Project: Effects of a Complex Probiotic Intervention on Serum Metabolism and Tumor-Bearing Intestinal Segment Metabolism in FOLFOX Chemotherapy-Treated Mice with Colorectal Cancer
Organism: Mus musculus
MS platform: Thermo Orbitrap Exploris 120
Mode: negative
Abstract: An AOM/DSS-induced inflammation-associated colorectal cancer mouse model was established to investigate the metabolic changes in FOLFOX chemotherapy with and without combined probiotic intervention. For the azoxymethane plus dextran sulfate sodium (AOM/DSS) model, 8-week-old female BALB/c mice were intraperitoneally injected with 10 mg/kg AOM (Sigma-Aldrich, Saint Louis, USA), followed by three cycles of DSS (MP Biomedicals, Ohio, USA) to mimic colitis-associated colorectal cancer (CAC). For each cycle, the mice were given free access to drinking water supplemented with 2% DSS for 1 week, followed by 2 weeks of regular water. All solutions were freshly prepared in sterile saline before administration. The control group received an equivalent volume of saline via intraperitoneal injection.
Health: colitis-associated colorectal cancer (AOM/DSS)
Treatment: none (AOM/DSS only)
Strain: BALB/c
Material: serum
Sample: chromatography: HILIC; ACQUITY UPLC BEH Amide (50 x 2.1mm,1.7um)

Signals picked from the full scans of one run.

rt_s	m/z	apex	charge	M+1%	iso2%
25	901.541	1.6e6	-	-	-
25	898.543	1.5e6	-	-	-
25	899.530	1.3e6	-	-	-
25	907.531	1.0e6	-	-	-
25	98.282	9.5e5	-	-	-
25	869.518	7.3e5	-	-	-
25	477.393	7.0e5	-	-	-
25	205.159	6.1e5	-	-	-
25	255.984	5.2e5	-	-	-
25	499.377	3.7e5	-	-	-
26	263.164	1.5e6	-	-	-
26	309.205	1.3e6	-	-	-
26	283.227	1.2e6	-	-	-
26	503.409	1.0e6	-	-	-
26	211.133	7.6e5	-	-	-
26	146.965	5.3e5	-	-	-
26	279.159	1.9e6	-	-	-
26	555.440	1.6e6	-	-	-
26	311.222	1.3e6	-	-	-
26	333.206	1.3e6	-	-	-
26	501.393	9.6e5	-	-	-
26	267.159	7.9e5	-	-	-
26	915.557	7.1e5	-	-	-
26	447.347	6.4e5	-	-	-
26	763.557	5.2e5	-	-	-
26	76.970	4.7e5	-	-	-
26	532.443	3.4e5	-	-	-
26	325.183	3.4e5	-	-	-
26	201.025	3.2e5	-	-	-
27	183.102	1.8e6	-	-	-
27	443.173	1.6e6	1	24	-
27	229.057	1.3e6	-	-	-
27	164.035	1.1e6	-	-	-
27	331.190	8.9e5	-	-	-
27	769.543	8.0e5	-	-	-
27	795.558	6.6e5	-	-	-
27	793.540	6.3e5	-	-	-
27	172.957	6.3e5	-	-	-
27	475.378	5.9e5	-	-	-
27	155.107	5.7e5	-	-	-
27	874.665	3.1e5	-	-	-
27	577.373	2.9e5	-	-	-
28	865.640	4.2e5	-	-	-
28	782.486	3.9e5	-	-	-
28	249.024	2.4e5	-	-	-
28	173.118	2.2e5	-	-	-
28	836.477	1.9e6	1	52	-
28	379.057	1.9e6	-	-	-
28	725.555	1.8e6	-	-	-
28	377.059	1.8e6	-	-	-
28	449.149	1.7e6	1	25	-
28	160.842	1.5e6	-	-	-
28	987.640	1.3e6	1	54	-
28	180.826	1.2e6	-	-	-
28	959.609	1.2e6	1	60	-
28	184.822	1.1e6	-	-	-
28	697.523	1.0e6	-	-	-
28	860.478	1.0e6	1	43	95
28	961.622	9.6e5	1	49	-
28	711.538	9.6e5	-	-	-
28	180.841	9.3e5	-	-	-
28	174.055	9.1e5	-	-	-
28	178.843	8.5e5	-	-	-
28	142.917	8.1e5	-	-	-
28	198.798	7.9e5	-	-	-
28	140.919	7.9e5	-	-	-
28	695.508	7.4e5	-	-	-
28	162.840	7.0e5	-	-	-
28	233.931	7.0e5	-	-	-
28	709.523	6.9e5	-	-	-
28	1011.640	6.4e5	1	66	-
28	983.609	6.2e5	1	58	-
28	284.053	6.1e5	-	-	-
28	868.525	6.0e5	-	-	-
28	783.478	5.9e5	1	48	-
28	224.032	5.2e5	-	-	-
28	141.092	4.3e5	-	-	-
28	197.042	3.6e5	-	-	-
28	240.006	3.3e5	-	-	-
28	530.427	2.9e5	-	-	-
29	271.976	1.5e6	-	-	-
29	840.493	1.5e6	1	42	-
29	273.974	1.3e6	-	-	-
29	455.315	1.2e6	-	-	-
29	890.507	1.2e6	1	51	25
29	140.986	1.2e6	-	-	-
29	888.508	1.0e6	1	51	-
29	101.060	8.8e5	-	-	-
29	765.505	6.5e5	1	34	-
29	884.478	5.6e5	-	-	-
29	886.481	5.4e5	-	-	-
29	243.043	4.3e5	-	-	-
29	159.064	2.5e5	-	-	-
30	815.527	1.6e6	-	-	-
30	900.633	3.8e5	-	-	-
30	874.610	3.7e5	-	-	-
30	241.966	3.6e5	-	-	-
30	759.564	2.7e5	-	-	-
30	224.762	2.1e5	-	-	-
30	359.185	1.9e6	1	28	-
